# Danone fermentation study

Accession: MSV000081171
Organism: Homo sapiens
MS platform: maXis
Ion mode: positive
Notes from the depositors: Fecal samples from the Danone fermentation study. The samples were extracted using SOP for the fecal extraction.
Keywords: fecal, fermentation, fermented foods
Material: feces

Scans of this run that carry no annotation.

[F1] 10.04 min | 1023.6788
> 158.961 <10>
> 226.949 <16>
> 365.142 <8>
> 988.662 <47>
> 989.166 <33>
> 989.603 <13>
> 989.685 <92>
> 990.192 <100>
> 990.686 <55>
> 991.182 <28>
> 991.697 <14>
> 992.197 <12>
> 1019.718 <9>
> 1023.681 <10>

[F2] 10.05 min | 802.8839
> 90.975 <11>
> 158.964 <13>
> 226.951 <62>
> 430.915 <14>
> 498.896 <13>
> 783.532 <55>
> 783.872 <80>
> 784.215 <31>
> 784.551 <33>
> 785.219 <12>
> 799.527 <11>
> 799.614 <17>
> 801.239 <17>
> 802.876 <100>

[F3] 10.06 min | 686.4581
> 90.976 <7>
> 267.175 <4>
> 666.767 <7>
> 667.108 <10>
> 667.455 <89>
> 667.787 <100>
> 668.123 <55>
> 668.380 <5>
> 668.462 <25>
> 668.791 <8>
> 683.447 <6>
> 684.457 <6>
> 684.565 <4>
> 686.457 <51>

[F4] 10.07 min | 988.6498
> 87.043 <3>
> 445.280 <3>
> 447.287 <3>
> 563.373 <4>
> 679.455 <5>
> 737.504 <4>
> 795.556 <3>
> 965.664 <8>
> 966.170 <6>
> 966.657 <4>
> 985.912 <3>
> 986.171 <5>
> 986.681 <5>
> 988.662 <100>

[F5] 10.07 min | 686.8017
> 158.964 <8>
> 226.952 <5>
> 666.773 <5>
> 667.107 <10>
> 667.458 <100>
> 667.695 <5>
> 667.792 <93>
> 668.126 <57>
> 668.459 <20>
> 668.799 <6>
> 683.461 <5>
> 683.528 <7>
> 684.521 <5>
> 686.802 <55>

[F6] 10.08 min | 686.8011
> 226.950 <6>
> 403.240 <4>
> 666.785 <6>
> 667.108 <8>
> 667.456 <85>
> 667.789 <100>
> 668.128 <44>
> 668.461 <16>
> 668.796 <9>
> 683.466 <4>
> 683.524 <5>
> 684.458 <7>
> 684.809 <5>
> 686.802 <80>

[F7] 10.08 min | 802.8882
> 158.964 <6>
> 226.953 <23>
> 430.909 <7>
> 498.899 <7>
> 783.542 <59>
> 783.876 <53>
> 784.207 <30>
> 784.546 <22>
> 799.563 <11>
> 799.614 <6>
> 800.557 <12>
> 800.608 <7>
> 801.237 <8>
> 802.882 <100>

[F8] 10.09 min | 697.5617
> 158.963 <15>
> 218.921 <5>
> 226.947 <20>
> 311.291 <8>
> 362.923 <5>
> 399.215 <6>
> 667.800 <5>
> 668.454 <6>
> 677.135 <6>
> 694.471 <5>
> 695.225 <13>
> 695.490 <16>
> 695.548 <12>
> 697.559 <100>

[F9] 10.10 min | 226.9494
> 90.976 <100>
> 91.982 <3>
> 158.964 <52>

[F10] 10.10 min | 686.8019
> 226.950 <4>
> 379.920 <4>
> 403.247 <4>
> 438.285 <4>
> 666.767 <6>
> 667.457 <61>
> 667.691 <5>
> 667.789 <55>
> 668.130 <19>
> 668.466 <11>
> 683.439 <6>
> 684.433 <6>
> 684.519 <6>
> 686.804 <100>

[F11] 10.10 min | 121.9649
> 108.041 <2>
> 120.079 <3>
> 121.965 <100>

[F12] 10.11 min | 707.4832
> 226.951 <8>
> 365.136 <72>
> 366.135 <15>
> 639.499 <100>
> 640.501 <45>
> 641.523 <8>
> 686.131 <7>
> 686.804 <18>
> 687.138 <23>
> 687.471 <11>
> 704.966 <8>
> 705.455 <13>
> 705.552 <12>
> 705.799 <11>

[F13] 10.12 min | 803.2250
> 226.951 <25>
> 430.916 <9>
> 498.893 <5>
> 783.544 <25>
> 783.875 <29>
> 784.209 <30>
> 784.545 <6>
> 799.553 <5>
> 799.631 <11>
> 800.545 <10>
> 800.660 <6>
> 800.882 <6>
> 801.576 <9>
> 803.224 <100>

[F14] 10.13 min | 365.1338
> 90.977 <7>
> 92.978 <1>
> 158.965 <7>
> 161.021 <1>
> 163.000 <1>
> 163.075 <1>
> 222.040 <1>
> 226.951 <12>
> 243.099 <1>
> 252.877 <1>
> 303.206 <1>
> 363.173 <1>
> 363.248 <2>
> 365.136 <100>

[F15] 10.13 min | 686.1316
> 158.965 <6>
> 226.947 <8>
> 267.178 <5>
> 305.873 <5>
> 375.247 <5>
> 667.456 <26>
> 667.801 <12>
> 668.112 <7>
> 668.145 <11>
> 668.463 <11>
> 683.501 <6>
> 683.533 <7>
> 684.472 <9>
> 686.130 <100>

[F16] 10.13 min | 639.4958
> 158.964 <13>
> 163.000 <13>
> 226.951 <28>
> 227.951 <10>
> 299.155 <17>
> 325.097 <12>
> 325.194 <20>
> 636.472 <12>
> 636.926 <14>
> 636.979 <14>
> 637.190 <72>
> 637.438 <49>
> 637.510 <18>
> 639.499 <100>

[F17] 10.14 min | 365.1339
> 90.976 <7>
> 158.963 <6>
> 162.996 <1>
> 226.951 <11>
> 228.945 <1>
> 230.982 <1>
> 243.100 <1>
> 363.181 <1>
> 363.243 <1>
> 365.135 <100>

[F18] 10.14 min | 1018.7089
> 226.950 <7>
> 229.147 <3>
> 906.980 <3>
> 988.663 <4>
> 989.154 <6>
> 989.684 <6>
> 990.186 <4>
> 990.682 <5>
> 995.187 <3>
> 1015.199 <2>
> 1015.680 <6>
> 1015.753 <5>
> 1016.734 <6>
> 1018.710 <100>

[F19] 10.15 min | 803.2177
> 87.046 <6>
> 216.922 <5>
> 226.952 <22>
> 783.542 <15>
> 783.869 <17>
> 784.201 <12>
> 784.871 <7>
> 799.625 <9>
> 800.566 <8>
> 800.875 <8>
> 801.234 <6>
> 801.555 <8>
> 801.622 <7>
> 803.220 <100>

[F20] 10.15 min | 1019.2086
> 226.952 <8>
> 268.963 <2>
> 988.713 <2>
> 989.677 <3>
> 990.189 <8>
> 990.692 <3>
> 995.167 <2>
> 1015.724 <5>
> 1016.181 <2>
> 1016.225 <3>
> 1016.735 <5>
> 1017.567 <3>
> 1017.684 <49>
> 1019.209 <100>

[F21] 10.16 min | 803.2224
> 87.046 <4>
> 90.976 <4>
> 226.952 <7>
> 498.903 <5>
> 667.549 <3>
> 783.539 <14>
> 783.877 <12>
> 784.211 <8>
> 799.549 <3>
> 799.617 <5>
> 800.636 <4>
> 800.908 <3>
> 801.567 <8>
> 803.221 <100>

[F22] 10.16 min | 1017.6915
> 87.045 <5>
> 117.089 <5>
> 158.959 <6>
> 226.953 <8>
> 351.225 <5>
> 362.922 <8>
> 989.685 <5>
> 995.173 <8>
> 995.690 <6>
> 1013.729 <5>
> 1015.185 <5>
> 1015.232 <6>
> 1015.679 <5>
> 1017.691 <100>

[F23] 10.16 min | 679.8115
> 87.043 <10>
> 99.080 <15>
> 247.839 <12>
> 337.105 <47>
> 338.101 <12>
> 365.134 <100>
> 366.136 <33>
> 676.786 <54>
> 676.973 <10>
> 677.121 <72>
> 677.417 <43>
> 677.457 <54>
> 677.793 <24>
> 678.113 <11>

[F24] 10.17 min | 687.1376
> 175.133 <1>
> 403.241 <1>
> 467.308 <1>
> 563.366 <1>
> 667.454 <3>
> 667.788 <3>
> 668.464 <1>
> 683.533 <1>
> 684.451 <1>
> 684.487 <1>
> 684.800 <1>
> 685.435 <11>
> 685.538 <1>
> 687.137 <100>

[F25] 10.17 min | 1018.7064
> 99.080 <2>
> 430.911 <2>
> 820.627 <2>
> 989.171 <2>
> 989.385 <1>
> 989.688 <4>
> 990.201 <2>
> 990.702 <2>
> 994.674 <2>
> 995.182 <4>
> 1015.716 <5>
> 1016.228 <3>
> 1016.728 <2>
> 1018.704 <100>

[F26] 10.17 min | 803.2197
> 226.950 <20>
> 430.909 <7>
> 667.550 <6>
> 783.543 <8>
> 783.869 <19>
> 784.205 <5>
> 799.577 <5>
> 799.621 <7>
> 799.865 <4>
> 800.624 <5>
> 800.859 <4>
> 801.231 <6>
> 801.568 <12>
> 803.220 <100>

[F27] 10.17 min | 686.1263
> 87.044 <4>
> 99.080 <4>
> 226.956 <4>
> 302.202 <5>
> 305.874 <5>
> 313.200 <6>
> 363.916 <6>
> 447.280 <5>
> 563.370 <5>
> 667.794 <5>
> 668.129 <8>
> 680.469 <5>
> 684.474 <8>
> 686.128 <100>

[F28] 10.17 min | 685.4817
> 117.090 <60>
> 175.134 <67>
> 226.954 <86>
> 247.833 <59>
> 305.870 <100>
> 375.242 <56>
> 376.254 <61>
> 438.794 <70>
> 445.275 <57>
> 561.357 <64>
> 661.738 <57>
> 667.794 <83>
> 679.465 <84>
> 683.569 <68>

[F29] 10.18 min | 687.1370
> 87.044 <1>
> 101.096 <1>
> 305.870 <1>
> 325.218 <1>
> 375.251 <1>
> 667.459 <2>
> 667.797 <1>
> 668.125 <1>
> 684.518 <1>
> 684.807 <1>
> 685.145 <1>
> 685.437 <8>
> 685.535 <2>
> 687.137 <100>

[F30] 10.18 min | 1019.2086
> 87.041 <1>
> 447.285 <1>
> 853.594 <2>
> 989.679 <1>
> 990.194 <2>
> 995.155 <2>
> 995.682 <2>
> 1015.221 <2>
> 1015.698 <3>
> 1015.776 <3>
> 1016.220 <4>
> 1016.722 <4>
> 1017.687 <35>
> 1019.208 <100>

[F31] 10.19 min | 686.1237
> 81.031 <5>
> 99.079 <5>
> 117.090 <5>
> 200.121 <3>
> 226.954 <3>
> 380.246 <5>
> 563.367 <3>
> 621.419 <4>
> 667.769 <3>
> 679.469 <5>
> 680.639 <4>
> 683.517 <5>
> 684.458 <5>
> 686.128 <100>

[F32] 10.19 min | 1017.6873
> 87.045 <3>
> 117.091 <5>
> 226.951 <5>
> 621.426 <3>
> 965.654 <4>
> 989.184 <5>
> 994.688 <5>
> 995.183 <8>
> 995.691 <6>
> 1015.211 <6>
> 1015.362 <3>
> 1015.696 <4>
> 1015.755 <9>
> 1017.685 <100>

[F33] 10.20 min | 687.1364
> 87.044 <1>
> 117.091 <1>
> 267.173 <1>
> 389.247 <1>
> 467.809 <1>
> 563.369 <1>
> 667.461 <1>
> 679.471 <1>
> 684.471 <1>
> 684.820 <1>
> 685.146 <1>
> 685.437 <6>
> 685.507 <1>
> 687.138 <100>

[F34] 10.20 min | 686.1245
> 87.045 <4>
> 175.132 <3>
> 243.952 <3>
> 267.176 <3>
> 273.188 <6>
> 438.292 <3>
> 447.291 <4>
> 621.415 <3>
> 667.796 <5>
> 679.476 <3>
> 683.449 <4>
> 683.530 <6>
> 684.453 <6>
> 686.124 <100>

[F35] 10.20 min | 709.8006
> 365.132 <27>
> 366.141 <10>
> 686.099 <7>
> 686.457 <18>
> 686.801 <100>
> 687.142 <62>
> 687.472 <57>
> 687.806 <26>
> 688.142 <14>
> 706.575 <7>
> 707.453 <7>
> 707.473 <8>
> 707.528 <8>
> 707.544 <8>

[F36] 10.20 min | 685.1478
> 117.090 <61>
> 247.829 <86>
> 313.198 <52>
> 325.222 <80>
> 331.233 <64>
> 389.248 <54>
> 503.319 <73>
> 525.354 <100>
> 563.369 <53>
> 603.420 <64>
> 621.430 <57>
> 679.464 <71>
> 683.532 <60>
> 685.146 <72>

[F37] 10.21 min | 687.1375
> 87.042 <1>
> 175.130 <1>
> 305.867 <1>
> 380.250 <1>
> 409.270 <1>
> 438.287 <1>
> 447.291 <1>
> 503.326 <1>
> 679.462 <1>
> 684.483 <1>
> 684.814 <1>
> 685.149 <2>
> 685.435 <9>
> 687.137 <100>

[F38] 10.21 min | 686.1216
> 244.162 <4>
> 247.832 <6>
> 409.764 <3>
> 438.289 <4>
> 447.287 <5>
> 496.331 <5>
> 505.333 <7>
> 563.381 <5>
> 621.436 <6>
> 679.461 <5>
> 681.960 <4>
> 683.537 <4>
> 684.459 <6>
> 686.123 <100>

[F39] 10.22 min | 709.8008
> 337.104 <7>
> 365.135 <32>
> 686.127 <16>
> 686.462 <19>
> 686.801 <100>
> 687.140 <96>
> 687.468 <73>
> 687.811 <39>
> 688.136 <15>
> 695.247 <7>
> 706.147 <7>
> 706.483 <7>
> 706.549 <8>
> 706.809 <7>

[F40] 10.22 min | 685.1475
> 175.131 <71>
> 215.142 <66>
> 273.172 <59>
> 325.224 <100>
> 438.291 <74>
> 447.304 <66>
> 496.333 <94>
> 563.374 <64>
> 667.797 <67>
> 679.460 <70>
> 680.481 <73>
> 681.519 <74>
> 683.518 <70>

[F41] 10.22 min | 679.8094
> 81.032 <9>
> 117.090 <16>
> 175.128 <9>
> 226.948 <11>
> 267.182 <19>
> 337.104 <45>
> 365.133 <100>
> 366.136 <30>
> 438.296 <11>
> 525.851 <9>
> 676.785 <27>
> 677.125 <38>
> 677.412 <35>
> 677.784 <15>

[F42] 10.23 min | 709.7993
> 365.139 <25>
> 366.142 <9>
> 686.118 <15>
> 686.457 <15>
> 686.696 <6>
> 686.801 <99>
> 687.141 <100>
> 687.472 <75>
> 687.807 <30>
> 688.145 <16>
> 706.486 <8>
> 706.561 <6>
> 706.817 <6>
> 707.508 <9>

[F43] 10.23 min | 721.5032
> 226.949 <12>
> 419.253 <10>
> 447.897 <6>
> 675.493 <28>
> 676.498 <12>
> 685.434 <100>
> 686.443 <18>
> 708.603 <3>
> 717.573 <8>
> 718.594 <3>
> 719.501 <4>
> 719.566 <5>
> 719.984 <6>
> 721.503 <19>

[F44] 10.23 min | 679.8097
> 337.105 <45>
> 338.105 <28>
> 365.137 <100>
> 366.142 <18>
> 408.261 <17>
> 409.272 <18>
> 438.286 <22>
> 495.273 <17>
> 663.455 <27>
> 676.790 <48>
> 677.124 <54>
> 677.408 <59>
> 677.456 <44>
> 677.794 <19>

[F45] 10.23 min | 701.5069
> 158.961 <20>
> 226.950 <79>
> 362.922 <28>
> 419.254 <30>
> 420.259 <10>
> 430.915 <37>
> 698.443 <38>
> 698.554 <12>
> 698.596 <16>
> 698.961 <27>
> 699.473 <11>
> 699.544 <9>
> 699.953 <8>
> 701.512 <100>

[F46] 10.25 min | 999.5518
> 337.104 <100>
> 338.106 <19>
> 339.111 <3>
> 685.436 <16>
> 686.438 <7>

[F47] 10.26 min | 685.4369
> 685.150 <1>
> 685.437 <100>
> 685.814 <1>

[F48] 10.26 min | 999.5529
> 337.105 <100>
> 338.109 <16>
> 339.111 <2>
> 685.440 <16>
> 686.442 <7>
> 687.443 <2>
> 999.554 <2>

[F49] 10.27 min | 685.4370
> 685.156 <1>
> 685.437 <100>

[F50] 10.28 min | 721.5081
> 439.205 <2>
> 495.267 <3>
> 551.323 <3>
> 607.392 <2>
> 663.455 <7>
> 685.437 <100>
> 686.436 <10>
> 721.507 <13>

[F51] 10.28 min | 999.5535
> 337.105 <100>
> 338.108 <20>
> 339.111 <2>
> 685.437 <19>
> 686.442 <8>
> 687.440 <2>

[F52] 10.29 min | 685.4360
> 679.467 <1>
> 685.436 <100>

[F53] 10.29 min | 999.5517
> 337.104 <100>
> 338.107 <20>
> 339.114 <2>
> 685.435 <17>
> 686.437 <6>
> 999.554 <2>

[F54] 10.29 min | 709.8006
> 365.133 <6>
> 686.123 <8>
> 686.449 <6>
> 686.805 <100>
> 687.137 <96>
> 687.471 <64>
> 687.806 <34>
> 688.138 <11>
> 688.471 <5>
> 706.146 <9>
> 706.480 <6>
> 706.563 <6>
> 706.813 <7>
> 707.497 <5>

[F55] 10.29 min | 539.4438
> 200.880 <3>
> 200.957 <4>
> 213.140 <3>
> 222.086 <3>
> 226.954 <8>
> 227.141 <21>
> 228.149 <5>
> 265.957 <3>
> 282.288 <3>
> 283.276 <3>
> 536.990 <3>
> 537.120 <3>
> 537.245 <4>
> 539.443 <100>

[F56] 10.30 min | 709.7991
> 365.136 <10>
> 686.122 <7>
> 686.448 <5>
> 686.804 <98>
> 687.007 <4>
> 687.138 <100>
> 687.472 <73>
> 687.806 <29>
> 688.143 <7>
> 706.148 <10>
> 706.483 <12>
> 706.562 <4>
> 706.816 <5>
> 707.487 <4>

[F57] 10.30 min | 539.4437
> 90.977 <6>
> 135.002 <3>
> 226.949 <5>
> 227.140 <25>
> 228.141 <4>
> 270.979 <3>
> 282.271 <5>
> 287.193 <8>
> 299.310 <4>
> 404.913 <4>
> 407.141 <4>
> 428.968 <3>
> 530.868 <4>
> 539.443 <100>

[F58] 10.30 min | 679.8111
> 117.090 <36>
> 247.830 <36>
> 337.106 <54>
> 365.134 <81>
> 389.249 <27>
> 409.268 <37>
> 447.291 <33>
> 467.305 <33>
> 495.262 <56>
> 496.324 <37>
> 551.327 <54>
> 607.394 <29>
> 663.454 <45>
> 677.410 <100>

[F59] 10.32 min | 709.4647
> 365.138 <6>
> 366.139 <3>
> 686.117 <3>
> 686.803 <83>
> 687.140 <100>
> 687.473 <47>
> 687.808 <23>
> 688.142 <11>
> 688.473 <4>
> 705.809 <9>
> 706.146 <20>
> 706.487 <14>
> 706.564 <3>
> 706.818 <8>

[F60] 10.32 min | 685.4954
> 157.123 <50>
> 244.166 <49>
> 247.833 <75>
> 331.210 <55>
> 402.938 <43>
> 403.246 <61>
> 409.274 <58>
> 447.296 <72>
> 467.808 <43>
> 496.329 <97>
> 563.379 <91>
> 632.444 <43>
> 661.453 <43>
> 679.463 <100>

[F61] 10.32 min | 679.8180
> 99.080 <26>
> 117.092 <21>
> 247.828 <36>
> 267.178 <29>
> 337.103 <42>
> 365.133 <100>
> 366.136 <21>
> 438.289 <30>
> 447.295 <25>
> 467.308 <27>
> 505.327 <29>
> 663.456 <28>
> 664.451 <20>
> 677.403 <51>

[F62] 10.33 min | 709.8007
> 365.136 <9>
> 366.148 <4>
> 686.454 <3>
> 686.803 <81>
> 687.136 <100>
> 687.472 <58>
> 687.806 <27>
> 688.136 <8>
> 688.479 <5>
> 706.148 <15>
> 706.483 <15>
> 706.826 <13>
> 707.150 <5>
> 707.493 <5>

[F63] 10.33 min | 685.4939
> 247.826 <47>
> 331.210 <43>
> 403.246 <76>
> 409.266 <83>
> 438.285 <55>
> 445.281 <50>
> 447.294 <96>
> 496.331 <100>
> 503.313 <44>
> 505.338 <73>
> 525.345 <49>
> 563.380 <59>
> 679.461 <97>
> 683.521 <46>

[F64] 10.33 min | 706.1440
> 158.964 <17>
> 226.952 <32>
> 362.927 <8>
> 365.134 <24>
> 430.910 <12>
> 686.128 <5>
> 686.450 <7>
> 686.806 <100>
> 687.137 <95>
> 687.472 <58>
> 687.809 <23>
> 688.146 <6>
> 704.468 <7>
> 706.146 <40>

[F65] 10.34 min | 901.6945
> 75.879 <5>
> 226.950 <36>
> 242.279 <5>
> 362.931 <8>
> 419.260 <5>
> 430.911 <7>
> 587.555 <5>
> 701.494 <8>
> 879.595 <5>
> 897.681 <6>
> 898.654 <8>
> 899.626 <14>
> 899.947 <8>
> 901.693 <100>

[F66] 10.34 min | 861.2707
> 158.961 <5>
> 184.891 <5>
> 226.951 <21>
> 409.245 <4>
> 802.888 <6>
> 803.224 <5>
> 803.555 <9>
> 857.667 <45>
> 858.613 <8>
> 858.667 <24>
> 859.505 <5>
> 859.613 <8>
> 859.680 <17>
> 861.268 <100>

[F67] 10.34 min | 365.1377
> 90.976 <10>
> 158.964 <9>
> 159.967 <1>
> 162.993 <1>
> 194.823 <1>
> 226.950 <16>
> 227.952 <1>
> 228.975 <1>
> 230.985 <1>
> 363.142 <1>
> 363.231 <1>
> 365.135 <100>

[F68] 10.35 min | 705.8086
> 158.963 <19>
> 226.951 <44>
> 362.925 <18>
> 365.134 <36>
> 430.915 <27>
> 498.899 <9>
> 686.801 <90>
> 687.138 <100>
> 687.473 <73>
> 687.797 <10>
> 688.143 <7>
> 703.519 <8>
> 703.545 <7>
> 705.811 <93>

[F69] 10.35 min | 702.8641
> 90.975 <21>
> 158.962 <64>
> 226.950 <100>
> 227.957 <27>
> 362.924 <39>
> 389.228 <16>
> 430.912 <82>
> 431.916 <17>
> 498.898 <33>
> 561.358 <18>
> 563.376 <27>
> 669.941 <16>
> 698.960 <25>
> 699.455 <44>

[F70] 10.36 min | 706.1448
> 158.966 <8>
> 226.952 <24>
> 362.923 <11>
> 365.137 <16>
> 430.912 <21>
> 498.902 <7>
> 566.894 <6>
> 686.802 <91>
> 687.135 <100>
> 687.470 <42>
> 687.796 <18>
> 688.142 <9>
> 704.536 <8>
> 706.143 <87>

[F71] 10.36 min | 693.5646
> 87.040 <5>
> 99.082 <5>
> 158.963 <10>
> 226.949 <14>
> 363.216 <5>
> 385.234 <19>
> 430.908 <7>
> 690.468 <12>
> 691.129 <10>
> 691.326 <6>
> 691.406 <12>
> 691.464 <32>
> 691.791 <9>
> 693.561 <100>

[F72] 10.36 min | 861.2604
> 226.950 <9>
> 802.884 <8>
> 803.210 <8>
> 803.569 <7>
> 842.249 <4>
> 857.526 <5>
> 857.666 <59>
> 858.581 <7>
> 858.667 <43>
> 859.084 <4>
> 859.284 <7>
> 859.617 <8>
> 859.674 <16>
> 861.261 <100>

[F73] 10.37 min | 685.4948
> 226.951 <62>
> 247.836 <53>
> 286.863 <72>
> 371.240 <90>
> 389.254 <84>
> 390.255 <63>
> 403.243 <53>
> 438.785 <62>
> 447.295 <61>
> 496.333 <89>
> 563.379 <70>
> 621.419 <100>
> 679.462 <86>
> 683.217 <55>

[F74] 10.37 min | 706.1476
> 87.044 <4>
> 226.951 <26>
> 362.930 <8>
> 365.135 <17>
> 419.252 <5>
> 430.917 <15>
> 498.901 <7>
> 686.804 <59>
> 687.134 <55>
> 687.472 <37>
> 687.810 <11>
> 703.529 <3>
> 704.494 <8>
> 706.150 <100>

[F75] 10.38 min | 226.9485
> 90.976 <100>
> 91.980 <3>
> 97.102 <3>
> 143.965 <3>
> 144.098 <3>
> 158.964 <40>
> 164.084 <3>
> 184.206 <3>

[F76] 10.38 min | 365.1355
> 90.977 <9>
> 106.039 <1>
> 158.964 <13>
> 163.069 <1>
> 184.192 <1>
> 226.949 <18>
> 231.094 <1>
> 243.095 <1>
> 252.885 <1>
> 282.125 <1>
> 303.933 <1>
> 363.210 <2>
> 363.247 <2>
> 365.137 <100>

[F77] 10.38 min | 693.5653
> 147.118 <6>
> 158.964 <5>
> 203.121 <7>
> 216.925 <6>
> 218.913 <7>
> 226.948 <10>
> 385.235 <11>
> 420.889 <5>
> 422.880 <7>
> 627.421 <5>
> 690.424 <5>
> 691.456 <31>
> 691.789 <6>
> 693.563 <100>

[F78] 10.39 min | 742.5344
> 129.984 <9>
> 226.952 <8>
> 455.311 <8>
> 460.278 <54>
> 461.282 <17>
> 686.808 <24>
> 687.141 <18>
> 687.471 <25>
> 687.814 <9>
> 739.009 <9>
> 739.518 <12>
> 739.593 <11>
> 740.557 <11>
> 742.536 <100>

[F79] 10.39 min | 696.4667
> 158.965 <14>
> 226.948 <33>
> 341.285 <11>
> 362.923 <18>
> 385.242 <25>
> 409.259 <10>
> 416.312 <23>
> 693.429 <18>
> 693.566 <85>
> 694.564 <64>
> 694.630 <10>
> 694.728 <16>
> 694.799 <10>
> 696.466 <100>

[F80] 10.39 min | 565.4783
> 90.979 <10>
> 158.899 <4>
> 158.964 <38>
> 205.884 <4>
> 226.951 <100>
> 294.939 <23>
> 362.925 <42>
> 363.922 <4>
> 430.916 <22>
> 516.313 <4>
> 562.330 <11>
> 563.332 <11>
> 563.377 <18>
> 565.481 <96>

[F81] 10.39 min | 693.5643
> 216.920 <7>
> 226.952 <15>
> 243.946 <6>
> 311.301 <7>
> 313.200 <6>
> 416.316 <8>
> 420.886 <8>
> 438.285 <6>
> 690.446 <11>
> 690.558 <12>
> 691.460 <40>
> 691.537 <13>
> 691.795 <6>
> 693.564 <100>

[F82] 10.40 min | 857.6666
> 226.949 <9>
> 294.937 <5>
> 362.922 <5>
> 363.916 <4>
> 803.217 <6>
> 803.249 <7>
> 803.560 <9>
> 803.891 <8>
> 853.606 <6>
> 854.556 <6>
> 854.606 <8>
> 855.554 <4>
> 855.646 <9>
> 857.669 <100>

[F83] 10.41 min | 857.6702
> 101.101 <4>
> 215.145 <4>
> 226.952 <9>
> 583.902 <7>
> 601.431 <4>
> 802.889 <11>
> 803.221 <14>
> 803.557 <12>
> 803.892 <6>
> 853.543 <7>
> 853.632 <6>
> 854.615 <6>
> 855.635 <6>
> 857.669 <100>

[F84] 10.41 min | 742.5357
> 247.836 <9>
> 371.251 <9>
> 460.285 <44>
> 461.286 <15>
> 686.812 <16>
> 687.158 <10>
> 687.801 <11>
> 738.589 <10>
> 739.470 <13>
> 739.508 <16>
> 739.577 <21>
> 740.481 <9>
> 740.579 <18>
> 742.535 <100>

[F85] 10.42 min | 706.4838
> 158.963 <3>
> 226.951 <9>
> 362.925 <3>
> 365.136 <11>
> 366.142 <3>
> 430.916 <3>
> 686.798 <17>
> 687.141 <10>
> 687.475 <5>
> 687.812 <4>
> 703.530 <3>
> 704.472 <3>
> 704.827 <3>
> 706.482 <100>

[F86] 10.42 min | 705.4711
> 158.961 <4>
> 213.111 <3>
> 226.951 <24>
> 362.927 <4>
> 365.138 <13>
> 430.913 <15>
> 498.905 <3>
> 669.202 <3>
> 686.802 <12>
> 687.143 <17>
> 687.473 <10>
> 687.804 <3>
> 703.811 <5>
> 705.471 <100>

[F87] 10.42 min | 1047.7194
> 226.951 <12>
> 362.929 <4>
> 419.251 <3>
> 843.523 <3>
> 1018.705 <9>
> 1019.208 <7>
> 1019.708 <5>
> 1023.693 <4>
> 1024.180 <5>
> 1024.686 <4>
> 1044.739 <5>
> 1045.232 <3>
> 1045.746 <3>
> 1047.725 <100>

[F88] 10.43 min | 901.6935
> 158.964 <8>
> 226.950 <21>
> 362.924 <7>
> 559.515 <11>
> 634.879 <5>
> 861.273 <3>
> 897.694 <8>
> 898.610 <4>
> 898.672 <6>
> 899.127 <4>
> 899.630 <16>
> 899.682 <8>
> 899.957 <8>
> 901.692 <100>

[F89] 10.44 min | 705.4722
> 175.138 <4>
> 226.950 <18>
> 233.174 <3>
> 362.920 <4>
> 365.137 <8>
> 366.137 <4>
> 430.914 <13>
> 498.895 <6>
> 679.482 <3>
> 686.804 <3>
> 687.146 <5>
> 687.483 <6>
> 703.816 <3>
> 705.472 <100>

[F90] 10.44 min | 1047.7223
> 430.919 <3>
> 995.196 <2>
> 1018.698 <4>
> 1019.192 <3>
> 1019.717 <2>
> 1024.205 <6>
> 1024.700 <3>
> 1044.240 <4>
> 1044.686 <2>
> 1044.727 <3>
> 1045.254 <5>
> 1045.734 <3>
> 1045.794 <2>
> 1047.721 <100>

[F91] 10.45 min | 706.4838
> 87.046 <1>
> 117.092 <1>
> 158.961 <1>
> 226.949 <4>
> 365.136 <4>
> 409.269 <1>
> 430.915 <2>
> 686.797 <3>
> 687.135 <3>
> 703.537 <2>
> 704.149 <1>
> 704.478 <2>
> 704.966 <1>
> 706.485 <100>
